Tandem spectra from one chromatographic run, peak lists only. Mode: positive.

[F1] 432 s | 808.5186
146.980;0.04
149.095;0.03
184.009;0.03
184.071;0.54
325.235;0.03
339.115;0.03
341.278;0.03
353.218;0.03
353.266;0.05
477.310;0.03
481.356;0.03
495.123;0.03
526.258;1.00
526.331;0.03
527.259;0.25
528.263;0.07
529.266;0.05
571.324;0.03
627.543;0.04
806.495;0.04
808.512;0.81

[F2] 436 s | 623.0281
287.951;0.07
289.932;0.06
291.946;0.08
311.940;0.05
329.962;0.05
331.936;0.14
349.958;0.05
351.962;0.14
352.950;0.05
353.951;0.06
391.975;0.05
393.967;0.18
395.976;0.05
413.981;0.21
415.972;0.18
455.932;0.07
455.987;0.20
457.984;0.07
475.994;0.16
477.936;0.06
477.991;0.34
478.990;0.09
519.995;0.05
540.004;1.00
540.969;0.06
541.015;0.17
558.016;0.31
623.033;1.00

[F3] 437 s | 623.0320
125.987;0.08
168.000;0.05
247.929;0.04
269.939;0.04
274.935;0.04
287.933;0.04
289.944;0.10
292.921;0.04
331.951;0.09
332.940;0.04
333.948;0.06
351.953;0.09
352.920;0.04
353.959;0.06
373.966;0.04
391.968;0.06
393.970;0.27
413.974;0.06
415.973;0.09
455.988;0.21
458.000;0.04
475.996;0.23
477.986;0.30
478.983;0.07
540.007;1.00
541.006;0.12
558.018;0.30
623.035;0.77

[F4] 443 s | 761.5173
126.020;0.13
135.115;0.06
147.110;0.06
147.999;0.21
161.131;0.06
163.145;0.07
175.145;0.10
184.072;0.71
201.164;0.11
208.059;0.08
215.177;0.12
225.159;0.05
243.173;0.07
243.205;0.07
257.195;0.06
302.144;0.07
321.250;0.14
339.268;0.31
342.173;0.07
354.173;0.05
382.183;0.05
464.281;1.00
465.290;0.13
486.264;0.29
487.267;0.08
488.259;0.08
504.285;0.07
635.498;0.08

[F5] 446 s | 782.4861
114.066;0.04
146.978;0.07
148.001;0.59
184.013;0.04
184.072;0.29
200.957;0.07
300.066;0.04
302.123;0.04
339.268;0.08
361.209;0.04
361.251;0.06
397.257;0.05
464.226;0.04
464.286;0.08
486.261;1.00
487.263;0.12
504.234;0.05
504.273;0.16
522.292;0.05
526.245;0.16
527.181;0.04
527.273;0.05
542.495;0.07
598.512;0.04
621.967;0.04
661.520;0.14
768.541;0.04
780.491;0.07

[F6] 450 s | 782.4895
146.960;0.05
146.976;0.05
148.001;0.97
184.072;0.73
185.079;0.06
200.955;0.07
226.953;0.05
274.092;0.06
305.234;0.07
339.262;0.11
361.247;0.07
397.280;0.07
464.289;0.13
484.233;0.06
486.166;0.05
486.259;1.00
487.268;0.09
504.254;0.22
508.252;0.06
526.203;0.11
526.251;0.33
527.242;0.13
528.277;0.12
661.375;0.05
661.529;0.23
666.490;0.05
780.482;0.13
782.491;0.36

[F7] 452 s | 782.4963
146.979;0.13
148.003;0.65
166.015;0.06
184.072;0.64
229.159;0.07
324.289;0.07
361.263;0.08
397.276;0.08
464.279;0.15
486.185;0.18
486.266;1.00
487.256;0.13
487.294;0.06
502.253;0.09
503.988;0.06
504.277;0.52
505.280;0.08
507.358;0.06
522.282;0.11
526.261;0.39
527.265;0.17
661.520;0.35
666.479;0.07
723.481;0.06
725.557;0.09
768.517;0.13
780.475;0.13
782.494;0.31

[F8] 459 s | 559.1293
135.002;0.04
148.935;0.04
149.005;0.05
176.068;0.04
202.059;0.04
220.938;0.04
223.058;0.09
225.022;0.04
300.061;0.04
301.070;0.04
341.221;0.05
376.195;0.04
420.055;0.04
559.133;1.00

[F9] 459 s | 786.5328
148.002;0.75
149.998;0.03
158.959;0.04
184.071;0.98
185.075;0.10
226.950;0.17
339.268;0.06
361.246;0.06
379.257;0.04
381.297;0.03
486.262;1.00
487.145;0.03
487.259;0.15
488.265;0.09
489.262;0.05
504.276;0.24
505.273;0.08
522.272;0.03
523.256;0.03
526.227;0.03
661.453;0.05
661.515;0.19
662.510;0.10
663.502;0.03
768.527;0.07
770.471;0.03
784.513;0.03
786.529;0.16

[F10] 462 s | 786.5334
124.995;0.04
148.002;1.00
184.041;0.09
184.071;0.95
185.073;0.03
226.956;0.06
310.931;0.05
339.265;0.03
361.249;0.13
379.229;0.03
379.259;0.04
397.270;0.04
486.154;0.03
486.263;0.99
487.197;0.03
487.268;0.31
488.264;0.11
504.270;0.21
505.282;0.10
522.268;0.03
523.283;0.03
661.525;0.29
662.514;0.06
768.497;0.04
769.533;0.05
783.507;0.03
784.571;0.03
786.526;0.13

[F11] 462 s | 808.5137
143.017;0.04
146.975;0.07
176.987;0.04
184.071;0.80
185.077;0.03
200.111;0.04
204.017;0.04
244.977;0.06
311.267;0.03
381.297;0.12
447.246;0.04
526.034;0.05
526.133;0.05
526.259;0.72
527.157;0.07
527.213;0.09
527.266;0.17
528.236;0.05
739.573;0.04
747.477;0.03
806.501;0.04
808.516;1.00

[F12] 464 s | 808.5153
158.960;0.03
184.015;0.05
184.072;0.62
185.068;0.07
185.103;0.03
270.975;0.03
330.832;0.03
379.206;0.03
381.259;0.03
381.300;0.07
382.303;0.03
411.156;0.03
526.260;0.66
527.263;0.28
528.262;0.04
529.253;0.03
670.321;0.03
806.568;0.03
808.513;1.00

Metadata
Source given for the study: animalia
Instrument: maXis
Preparation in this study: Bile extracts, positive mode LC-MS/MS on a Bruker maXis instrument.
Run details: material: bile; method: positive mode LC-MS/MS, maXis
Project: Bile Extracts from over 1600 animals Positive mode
